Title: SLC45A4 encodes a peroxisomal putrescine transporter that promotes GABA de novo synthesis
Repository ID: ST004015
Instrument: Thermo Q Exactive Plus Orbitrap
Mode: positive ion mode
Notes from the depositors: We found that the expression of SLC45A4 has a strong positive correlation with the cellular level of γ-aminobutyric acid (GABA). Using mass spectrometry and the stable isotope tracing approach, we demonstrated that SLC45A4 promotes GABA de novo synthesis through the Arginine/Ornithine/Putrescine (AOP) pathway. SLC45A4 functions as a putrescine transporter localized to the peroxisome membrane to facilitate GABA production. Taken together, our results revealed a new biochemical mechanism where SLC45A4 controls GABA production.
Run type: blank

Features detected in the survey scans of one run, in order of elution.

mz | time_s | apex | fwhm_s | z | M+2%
365.018 | 89 | 5.2e4 | 17 | - | -
347.958 | 89 | 4.1e4 | 3 | - | -
78.956 | 89 | 4.0e4 | 5 | - | -
201.020 | 89 | 3.8e4 | 6 | - | -
325.142 | 89 | 3.5e4 | 4 | - | -
344.227 | 89 | 5.2e4 | 13 | - | -
214.953 | 89 | 4.9e4 | 21 | - | -
107.120 | 89 | 4.6e4 | 8 | - | -
244.133 | 89 | 4.5e4 | 12 | - | -
168.147 | 89 | 4.3e4 | 9 | - | -
500.948 | 89 | 2.8e4 | 2 | - | -
148.172 | 90 | 4.3e4 | 11 | - | -
157.170 | 90 | 4.2e4 | 8 | - | -
144.032 | 90 | 3.4e4 | 4 | - | -
358.985 | 90 | 3.9e4 | 2 | - | -
287.220 | 90 | 3.3e4 | 3 | - | -
90.055 | 90 | 2.9e4 | 2 | - | -
101.116 | 91 | 5.1e4 | 21 | - | -
324.986 | 91 | 4.9e4 | 18 | - | -
357.987 | 91 | 3.9e4 | 17 | - | -
187.944 | 91 | 3.9e4 | 3 | - | -
155.154 | 91 | 3.4e4 | 7 | - | -
166.107 | 91 | 4.7e4 | 11 | - | -
366.013 | 91 | 4.6e4 | 11 | - | -
444.984 | 91 | 4.0e4 | 7 | - | -
223.173 | 91 | 4.0e4 | 35 | - | -
134.081 | 91 | 3.9e4 | 15 | - | -
172.028 | 91 | 3.4e4 | 2 | - | -
342.976 | 91 | 3.1e4 | 3 | - | -
359.991 | 92 | 4.8e4 | 16 | - | -
178.994 | 92 | 4.9e4 | 16 | - | -
242.046 | 92 | 4.9e4 | 15 | - | -
159.999 | 92 | 4.0e4 | 12 | - | -
184.990 | 92 | 3.7e4 | 8 | - | -
344.156 | 92 | 2.9e4 | 2 | - | -
290.943 | 92 | 2.9e4 | 3 | - | -
166.048 | 92 | 4.5e4 | 11 | - | -
556.977 | 92 | 4.0e4 | 8 | - | -
392.347 | 92 | 3.3e4 | 4 | - | -
177.980 | 92 | 3.2e4 | 2 | - | -
222.112 | 93 | 4.8e4 | 11 | - | -
132.065 | 93 | 3.9e4 | 30 | - | -
362.927 | 93 | 3.5e4 | 3 | - | -
120.102 | 93 | 3.5e4 | 9 | - | -
197.960 | 93 | 3.3e4 | 7 | - | -
185.049 | 93 | 4.9e4 | 8 | - | -
248.169 | 93 | 4.1e4 | 19 | - | -
200.128 | 93 | 2.9e4 | 9 | - | -
373.966 | 94 | 3.6e4 | 7 | - | -
182.117 | 94 | 3.4e4 | 2 | - | -
182.991 | 94 | 5.1e4 | 21 | - | -
384.976 | 94 | 4.0e4 | 11 | - | -
360.978 | 94 | 3.7e4 | 11 | - | -
143.018 | 94 | 3.0e4 | 3 | - | -
97.076 | 94 | 2.9e4 | 12 | - | -
284.010 | 95 | 4.9e4 | 19 | - | -
133.101 | 95 | 3.4e4 | 3 | - | -
182.009 | 95 | 3.0e4 | 4 | - | -
101.079 | 95 | 3.5e4 | 7 | - | -
145.097 | 95 | 5.1e4 | 25 | - | -
140.985 | 95 | 3.8e4 | 22 | - | -
172.028 | 95 | 3.7e4 | 14 | - | -
258.169 | 95 | 3.1e4 | 2 | - | -
157.049 | 95 | 2.9e4 | 1 | - | -
196.004 | 95 | 2.8e4 | 10 | - | -
291.963 | 96 | 2.8e4 | 3 | - | -
188.091 | 96 | 2.8e4 | 3 | - | -
165.013 | 96 | 2.6e4 | 2 | - | -
172.097 | 96 | 2.5e4 | 2 | - | -
436.964 | 96 | 4.3e4 | 15 | - | -
287.220 | 96 | 3.9e4 | 2 | - | -
358.985 | 96 | 3.0e4 | 2 | - | -
113.071 | 96 | 4.8e4 | 60 | - | -
206.941 | 96 | 3.5e4 | 29 | - | -
146.081 | 97 | 3.9e4 | 26 | - | -
602.919 | 97 | 3.1e4 | 3 | - | -
191.127 | 97 | 3.1e4 | 4 | - | -
102.055 | 97 | 4.7e4 | 23 | - | -
249.966 | 97 | 3.0e4 | 4 | - | -
290.943 | 97 | 3.1e4 | 7 | - | -
214.987 | 98 | 4.1e4 | 7 | - | -
213.969 | 98 | 3.8e4 | 31 | - | -
191.164 | 98 | 3.2e4 | 5 | - | -
83.050 | 98 | 2.6e4 | 4 | - | -
90.055 | 99 | 3.6e4 | 4 | - | -
154.134 | 99 | 3.3e4 | 3 | - | -
463.130 | 99 | 3.1e4 | 10 | - | -
163.001 | 99 | 3.0e4 | 14 | - | -
342.975 | 99 | 2.9e4 | 5 | - | -
140.107 | 99 | 2.7e4 | 1 | - | -
156.149 | 99 | 4.4e4 | 33 | - | -
254.996 | 99 | 2.9e4 | 15 | - | -
132.089 | 100 | 3.3e4 | 24 | - | -
112.095 | 100 | 3.2e4 | 23 | - | -
111.055 | 100 | 2.3e4 | 4 | - | -
537.877 | 101 | 5.0e4 | 5 | - | -
313.985 | 101 | 3.9e4 | 13 | - | -
184.990 | 101 | 2.4e4 | 3 | - | -
389.111 | 101 | 4.0e4 | 7 | - | -
555.175 | 102 | 3.9e4 | 11 | - | -
